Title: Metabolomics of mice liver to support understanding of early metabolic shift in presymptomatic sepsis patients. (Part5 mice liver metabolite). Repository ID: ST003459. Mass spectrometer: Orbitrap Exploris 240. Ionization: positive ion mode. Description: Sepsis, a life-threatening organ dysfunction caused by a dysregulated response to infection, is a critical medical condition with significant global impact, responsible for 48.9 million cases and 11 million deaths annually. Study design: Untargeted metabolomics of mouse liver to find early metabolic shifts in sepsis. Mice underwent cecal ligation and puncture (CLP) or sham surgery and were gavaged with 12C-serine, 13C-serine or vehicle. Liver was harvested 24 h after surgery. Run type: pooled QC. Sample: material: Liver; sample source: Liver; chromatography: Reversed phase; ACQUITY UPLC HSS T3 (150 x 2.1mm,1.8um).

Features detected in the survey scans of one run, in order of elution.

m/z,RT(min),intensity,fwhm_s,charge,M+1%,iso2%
513.418,10.63,1.7e5,6,-,-,-
325.235,10.64,9.6e5,5,1,20,-
172.133,10.64,8.6e5,7,-,-,-
303.253,10.64,4.1e5,5,-,-,-
188.128,10.64,2.4e5,7,-,-,-
361.306,10.64,1.2e5,3,-,-,-
194.115,10.65,6.6e5,6,-,-,-
285.242,10.65,4.4e5,5,-,-,-
189.112,10.65,1.5e5,6,-,-,-
352.246,10.65,1.3e5,4,-,-,-
125.096,10.65,1.3e5,11,-,-,-
776.573,10.67,1.2e5,4,-,-,-
749.463,10.68,1.5e5,4,2,76,-
452.395,10.71,6.4e5,5,1,25,-
532.351,10.71,6.3e5,5,1,24,-
732.547,10.71,2.4e5,5,1,44,-
727.450,10.71,2.0e5,5,2,71,-
261.221,10.71,1.8e5,6,-,-,-
485.811,10.72,9.8e5,3,-,-,-
294.920,10.72,4.1e5,3,-,-,-
688.521,10.72,3.3e5,6,-,-,-
705.437,10.73,2.4e5,6,2,110,-
401.337,10.73,2.1e5,4,-,-,-
683.424,10.75,4.0e5,6,2,81,-
503.887,10.76,3.9e5,19,-,-,-
600.468,10.78,5.1e5,6,-,-,-
661.411,10.78,4.9e5,6,2,76,-
639.398,10.82,6.1e5,5,2,90,-
504.389,10.82,2.5e5,20,2,39,-
557.445,10.82,2.2e5,6,-,-,-
496.421,10.83,7.0e5,5,1,27,-
512.416,10.83,5.9e5,6,-,-,-
576.378,10.83,2.9e5,5,1,28,-
617.384,10.85,7.7e5,5,2,66,-
368.425,10.85,3.3e5,60,-,-,-
716.516,10.85,1.3e5,5,-,-,-
468.390,10.86,5.3e5,6,1,26,-
424.363,10.87,3.3e5,7,-,-,-
485.356,10.87,1.6e5,5,-,-,-
595.372,10.88,8.5e5,6,2,75,-
336.326,10.88,3.2e5,11,1,28,-
380.337,10.88,1.7e5,8,-,-,-
281.247,10.88,1.6e5,16,-,-,-
672.490,10.89,2.1e5,6,-,-,-
573.358,10.91,9.0e5,6,2,72,-
463.342,10.91,1.7e5,4,-,-,-
441.330,10.91,1.5e5,5,-,-,-
540.447,10.93,3.9e5,5,1,30,-
628.463,10.93,2.1e5,7,-,-,-
620.404,10.93,1.8e5,6,-,-,-
365.245,10.94,2.0e5,11,-,-,-
360.290,10.95,1.0e6,10,1,29,-
551.345,10.95,9.5e5,5,2,66,-
294.920,10.95,3.4e5,3,-,-,-
343.263,10.95,1.3e5,11,-,-,-
399.359,10.96,4.6e5,5,1,28,-
776.573,10.97,1.9e5,6,1,47,-
529.332,10.98,8.4e5,6,2,54,-
468.290,10.98,1.3e5,4,-,-,-
732.547,10.99,3.4e5,5,1,36,-
507.319,11.01,5.7e5,7,2,68,-
584.473,11.01,1.9e5,6,-,-,-
540.410,11.02,2.6e5,6,-,-,-
664.428,11.02,1.4e5,4,-,-,-
253.214,11.03,7.1e5,5,1,14,-
688.521,11.03,4.6e5,5,1,39,-
255.232,11.03,4.1e5,6,-,-,-
237.221,11.03,1.5e5,7,-,-,-
644.494,11.06,6.8e5,5,1,35,-
485.306,11.06,3.8e5,7,-,-,-
952.578,11.06,2.0e5,6,1,61,-
522.355,11.07,1.4e6,5,1,30,7
496.384,11.07,2.0e5,7,-,-,-
600.468,11.09,8.5e5,5,1,28,-
496.340,11.09,6.1e5,5,1,36,-
908.552,11.09,3.2e5,6,1,53,-
414.270,11.09,2.8e5,12,-,-,-
463.293,11.09,1.3e5,7,-,-,-
701.409,11.09,1.2e5,140,-,-,-
429.240,11.10,1.8e5,11,-,-,-
556.442,11.11,1.1e6,5,1,31,-
71.086,11.11,2.5e5,18,-,-,-
452.358,11.11,1.3e5,11,-,-,-
735.573,11.12,1.4e5,92,-,-,-
413.266,11.13,9.5e5,13,-,-,-
864.525,11.13,3.9e5,6,1,70,-
312.362,11.13,2.0e5,9,-,-,-
358.368,11.13,1.8e5,5,-,-,-
512.416,11.14,1.2e6,5,1,27,-
468.389,11.18,1.3e6,5,1,25,-
820.499,11.18,4.3e5,6,1,65,-
292.285,11.19,3.4e5,5,-,-,-
297.241,11.19,2.1e5,6,-,-,-
424.363,11.20,1.3e6,5,1,28,-
637.305,11.20,3.0e5,5,1,31,-
659.287,11.20,2.7e5,6,-,-,-
584.437,11.20,2.5e5,6,1,31,-
407.337,11.20,1.6e5,4,-,-,-
675.261,11.20,1.4e5,5,-,-,-
363.310,11.21,6.6e5,5,1,21,-
776.473,11.21,3.9e5,6,1,55,-
734.569,11.21,2.7e5,107,-,-,-
380.337,11.22,1.0e6,5,1,23,-
336.311,11.22,6.4e5,5,1,21,-
319.284,11.23,9.5e5,5,1,20,-
699.267,11.23,3.0e5,105,-,-,-
732.447,11.25,3.8e5,5,1,50,-
683.293,11.28,6.2e5,109,-,-,-
269.247,11.28,3.5e5,7,-,-,-
557.348,11.28,1.2e5,24,-,-,-
556.341,11.29,1.4e5,5,-,-,-
688.421,11.31,3.0e5,5,1,52,-
280.263,11.31,1.9e5,5,-,-,-
644.395,11.33,2.2e5,6,1,51,-
600.368,11.33,1.8e5,6,-,-,-
426.324,11.33,1.4e5,8,-,-,-
601.373,11.33,1.3e5,8,-,-,-
700.264,11.34,1.2e5,80,-,-,-
349.237,11.35,1.5e5,5,-,-,-
289.274,11.36,2.0e5,23,-,-,-
746.563,11.40,3.0e5,9,-,-,-
790.588,11.40,1.5e5,7,-,-,-
702.536,11.43,4.2e5,9,1,37,-
686.439,11.43,1.6e5,174,-,-,-
747.567,11.43,1.3e5,8,-,-,-
471.796,11.45,2.5e5,6,-,-,-
470.812,11.45,2.3e5,3,-,-,-
521.773,11.45,1.2e5,12,-,-,-
660.308,11.47,8.7e5,111,1,33,-
658.510,11.47,6.1e5,8,1,38,-
553.407,11.47,5.0e5,27,1,33,-
684.297,11.47,1.2e5,77,-,-,-
336.290,11.50,1.9e5,11,-,-,-
691.350,11.51,1.5e5,81,-,-,-
319.263,11.51,1.2e5,10,-,-,-
614.484,11.52,8.3e5,9,1,41,7
548.452,11.52,2.3e5,27,-,-,-
570.458,11.54,9.4e5,9,1,31,9
678.338,11.58,4.7e5,101,-,-,-
526.431,11.59,9.2e5,9,1,29,-
522.355,11.61,2.2e5,5,-,-,-
482.405,11.62,8.4e5,8,1,31,-
438.379,11.64,6.7e5,8,-,-,-
371.363,11.64,2.7e5,6,-,-,-
272.258,11.64,1.9e5,8,-,-,-
255.232,11.65,4.5e5,7,-,-,-
394.353,11.65,2.7e5,9,-,-,-
237.221,11.65,1.5e5,7,-,-,-
277.214,11.65,1.3e5,5,-,-,-
340.358,11.66,2.0e5,20,-,-,-
377.326,11.66,1.4e5,12,-,-,-
315.253,11.68,4.9e5,6,1,19,-
371.316,11.72,1.3e6,11,-,-,-
427.378,11.72,2.4e5,33,-,-,-
372.319,11.75,3.0e5,11,-,-,-
393.298,11.75,2.9e5,11,-,-,-
703.540,11.75,1.5e5,7,-,-,-
270.315,11.75,1.3e5,7,-,-,-
554.176,11.76,6.4e5,5,1,50,31
371.101,11.76,3.7e5,5,1,31,19
537.149,11.76,1.2e5,5,-,-,-
658.510,11.77,5.1e5,8,1,40,-
485.811,11.78,8.4e5,3,-,-,-
503.822,11.78,5.1e5,3,-,-,-
294.920,11.78,3.3e5,3,-,-,-
471.795,11.78,2.6e5,4,-,-,-
470.812,11.78,2.5e5,3,-,-,-
521.773,11.78,1.8e5,9,-,-,-
614.484,11.83,7.4e5,8,1,35,-
369.384,11.83,2.5e5,7,-,-,-
430.389,11.84,7.1e5,6,1,28,-
730.532,11.84,1.2e5,7,-,-,-
271.206,11.84,1.2e5,12,-,-,-
570.458,11.86,8.3e5,7,1,35,-
694.496,11.88,1.3e5,51,-,-,-
526.431,11.90,9.4e5,7,1,28,-
686.504,11.90,1.8e5,9,-,-,-
377.229,11.91,2.2e5,6,-,-,-
482.405,11.95,7.6e5,7,1,28,-
270.279,11.95,1.5e5,6,-,-,-
642.479,11.96,2.3e5,9,1,41,-
300.290,12.00,3.8e5,6,1,23,-
388.394,12.00,2.7e5,6,1,34,-
598.452,12.01,3.0e5,9,1,34,-
533.280,12.02,1.6e5,7,-,-,-
818.605,12.02,1.2e5,15,-,-,-
554.429,12.09,2.9e5,9,1,37,-
388.342,12.12,1.4e5,5,-,-,-
312.290,12.13,1.9e5,11,-,-,-
510.400,12.17,3.1e5,9,1,33,-
702.537,12.17,1.5e5,8,-,-,-
278.245,12.19,7.6e5,7,1,18,-
658.510,12.20,2.0e5,7,-,-,-
344.316,12.21,1.5e5,5,-,-,-
466.374,12.22,2.0e5,9,-,-,-
614.484,12.23,2.5e5,7,1,38,-
471.795,12.24,1.1e6,3,-,-,-
470.812,12.24,8.9e5,3,-,-,-
483.816,12.24,7.1e5,4,-,-,-
294.920,12.24,6.5e5,3,-,-,-
489.806,12.24,5.5e5,5,-,-,-
453.785,12.24,4.0e5,5,-,-,-
297.279,12.25,1.7e5,11,-,-,-
686.505,12.25,1.4e5,8,-,-,-
337.272,12.26,1.3e5,18,-,-,-
570.458,12.28,2.5e5,9,1,36,-
503.887,12.29,2.1e5,20,2,69,-
526.431,12.32,3.6e5,7,1,29,-
503.822,12.33,1.4e6,3,-,-,-
471.795,12.33,6.6e5,3,-,-,-
470.812,12.33,6.1e5,3,-,-,-
294.920,12.33,5.6e5,3,-,-,-
483.816,12.33,4.5e5,4,-,-,-
489.806,12.33,3.5e5,4,-,-,-
469.799,12.33,1.3e5,3,-,-,-
479.371,12.36,3.1e5,35,1,34,-
482.405,12.36,2.7e5,7,1,30,-
439.378,12.41,2.4e5,26,1,30,-
385.379,12.41,1.8e5,7,-,-,-
289.274,12.42,3.2e5,10,-,-,-
438.379,12.42,2.8e5,7,-,-,-
598.453,12.42,2.5e5,9,-,-,-
377.326,12.42,1.3e5,5,-,-,-
394.353,12.43,2.2e5,8,-,-,-
554.428,12.44,2.4e5,7,1,35,-
427.303,12.45,1.7e5,12,-,-,-
350.326,12.45,1.6e5,9,-,-,-
333.300,12.46,2.3e5,13,-,-,-
470.812,12.48,1.4e6,3,-,-,-
294.920,12.48,1.3e6,3,-,-,-
483.816,12.48,1.0e6,3,-,-,-
453.785,12.48,8.4e5,5,-,-,-
489.805,12.48,7.1e5,5,-,-,-
501.827,12.48,5.9e5,5,-,-,-
488.822,12.48,5.5e5,5,-,-,-
521.773,12.48,3.5e5,3,-,-,-
507.793,12.48,3.2e5,8,-,-,-
469.799,12.48,3.1e5,3,-,-,-
348.275,12.48,3.1e5,5,-,-,-
502.839,12.48,2.1e5,3,-,-,-
481.817,12.48,1.5e5,75,-,-,-
510.400,12.52,2.1e5,8,1,36,-
503.822,12.61,9.2e5,3,-,-,-
471.795,12.61,4.6e5,3,-,-,-
470.812,12.61,3.9e5,3,-,-,-
466.374,12.63,1.5e5,8,-,-,-
716.552,12.63,1.4e5,11,-,-,-
672.525,12.67,1.9e5,12,1,32,-
628.499,12.70,2.7e5,13,1,43,-
584.473,12.76,4.1e5,8,1,40,-
285.221,12.78,1.3e5,6,-,-,-
540.447,12.80,4.7e5,13,1,34,-
483.816,12.83,1.8e5,10,-,-,-
87.077,12.86,2.7e5,51,-,-,-
496.421,12.87,3.9e5,14,1,32,-
282.279,12.91,1.0e6,7,1,22,-
452.394,12.92,3.4e5,12,1,26,-
304.261,12.93,2.6e5,6,-,-,-
408.368,12.93,1.6e5,14,-,-,-
628.500,13.00,1.9e5,7,-,-,-
369.240,13.01,1.3e6,6,1,23,-
683.543,13.01,3.7e5,5,1,43,-
239.237,13.01,3.0e5,7,-,-,-
716.439,13.01,1.4e5,5,-,-,-
379.263,13.01,1.4e5,6,-,-,-
374.307,13.02,2.4e5,7,-,-,-
388.323,13.02,1.2e5,5,-,-,-
485.811,13.03,1.4e6,5,-,-,-
503.822,13.03,8.7e5,3,-,-,-
362.327,13.03,3.7e5,7,1,24,-
470.812,13.03,3.2e5,6,-,-,-
507.793,13.03,2.5e5,4,-,-,-
270.279,13.05,1.4e5,9,-,-,-
163.977,13.06,1.2e6,3,-,-,-
294.920,13.06,7.6e5,3,-,-,-
471.796,13.06,3.9e5,6,-,-,-
149.961,13.06,2.7e5,3,-,-,-
584.473,13.06,2.3e5,7,1,34,-
181.987,13.06,1.9e5,5,-,-,-
672.525,13.15,1.3e5,11,1,47,-
496.421,13.16,2.4e5,7,1,32,-
452.395,13.23,1.9e5,9,-,-,-
628.499,13.24,1.9e5,11,1,38,-
584.473,13.25,2.6e5,11,1,38,-
503.822,13.28,1.1e6,3,-,-,-
471.795,13.28,5.7e5,4,-,-,-
470.812,13.28,4.9e5,3,-,-,-
294.920,13.28,4.8e5,3,-,-,-
540.447,13.32,2.8e5,11,1,34,-
496.421,13.36,2.5e5,11,-,-,-
346.274,13.37,3.9e5,6,1,27,-
612.468,13.39,1.2e5,6,-,-,-
294.920,13.41,1.1e6,3,-,-,-
471.795,13.41,1.1e6,3,-,-,-
470.812,13.41,9.9e5,4,-,-,-
483.816,13.41,7.5e5,3,-,-,-
507.793,13.41,3.3e5,5,-,-,-
521.773,13.41,3.0e5,3,-,-,-
376.313,13.43,2.0e5,13,-,-,-
181.987,13.45,1.4e5,7,-,-,-
452.395,13.46,2.3e5,11,-,-,-
376.816,13.46,1.2e5,18,-,-,-
568.442,13.48,1.3e5,16,-,-,-
427.391,13.54,1.9e5,7,-,-,-
303.289,13.56,1.4e5,11,-,-,-
524.416,13.58,1.2e5,11,-,-,-
672.526,13.71,1.3e5,6,-,-,-
628.499,13.78,1.6e5,8,1,44,-
366.373,13.79,2.5e5,28,-,-,-
503.822,13.80,5.2e5,3,-,-,-
471.795,13.80,2.8e5,3,-,-,-
483.816,13.80,1.8e5,3,-,-,-
584.473,13.83,2.3e5,7,1,34,-
503.822,13.90,1.0e6,3,-,-,-
294.920,13.90,6.7e5,3,-,-,-
471.795,13.90,5.6e5,3,-,-,-
470.812,13.90,5.4e5,3,-,-,-
540.447,13.90,2.5e5,7,1,29,-
308.295,13.92,1.2e5,5,-,-,-
496.421,13.99,2.6e5,9,1,38,-
452.395,14.03,3.3e5,7,1,25,-
303.289,14.07,2.8e5,7,-,-,-
408.368,14.07,2.3e5,7,1,23,-
503.822,14.12,1.3e6,3,-,-,-
294.920,14.12,1.1e6,3,-,-,-
471.796,14.12,7.1e5,3,-,-,-
470.812,14.12,6.2e5,4,-,-,-
502.839,14.12,1.2e5,13,-,-,-
364.342,14.13,1.9e5,7,-,-,-
347.316,14.13,1.3e5,7,-,-,-
670.233,14.14,2.4e5,44,-,-,-
297.279,14.14,1.7e5,9,-,-,-
655.262,14.14,1.6e5,45,-,-,-
649.303,14.15,3.3e5,46,-,-,-
654.259,14.19,5.4e5,48,-,-,-
632.277,14.23,2.5e5,41,-,-,-
485.811,14.27,8.4e5,3,-,-,-
503.822,14.27,5.0e5,3,-,-,-
471.795,14.27,2.5e5,5,-,-,-
470.812,14.27,2.3e5,3,-,-,-
483.816,14.27,1.8e5,3,-,-,-
294.920,14.31,5.2e5,3,-,-,-
471.795,14.46,8.7e5,3,-,-,-
470.812,14.46,6.5e5,3,-,-,-
483.816,14.46,5.6e5,3,-,-,-
294.920,14.46,5.1e5,3,-,-,-
489.806,14.46,4.4e5,3,-,-,-
507.794,14.46,2.8e5,3,-,-,-
521.773,14.46,2.7e5,3,-,-,-
502.839,14.46,1.2e5,6,-,-,-
517.837,14.47,4.1e5,5,-,-,-
356.279,14.49,1.7e5,6,-,-,-
294.920,14.57,7.8e5,3,-,-,-
488.822,14.60,3.4e5,6,-,-,-
294.920,14.63,9.9e5,3,-,-,-
470.812,14.63,7.7e5,3,-,-,-
471.795,14.63,7.6e5,3,-,-,-
483.816,14.63,6.7e5,3,-,-,-
489.805,14.63,5.1e5,6,-,-,-
412.378,14.82,2.5e5,8,1,37,-
471.796,14.85,8.2e5,2,-,-,-
470.812,14.85,7.3e5,3,-,-,-
294.920,14.85,5.2e5,3,-,-,-
483.816,14.85,5.1e5,3,-,-,-
517.838,14.85,4.0e5,5,-,-,-
488.822,14.85,3.6e5,4,-,-,-
453.785,14.85,3.2e5,6,-,-,-
521.773,14.85,2.7e5,3,-,-,-
148.977,14.88,1.5e5,9,-,-,-
628.194,14.91,3.7e5,8,1,61,-
362.298,14.91,3.5e5,9,-,-,-
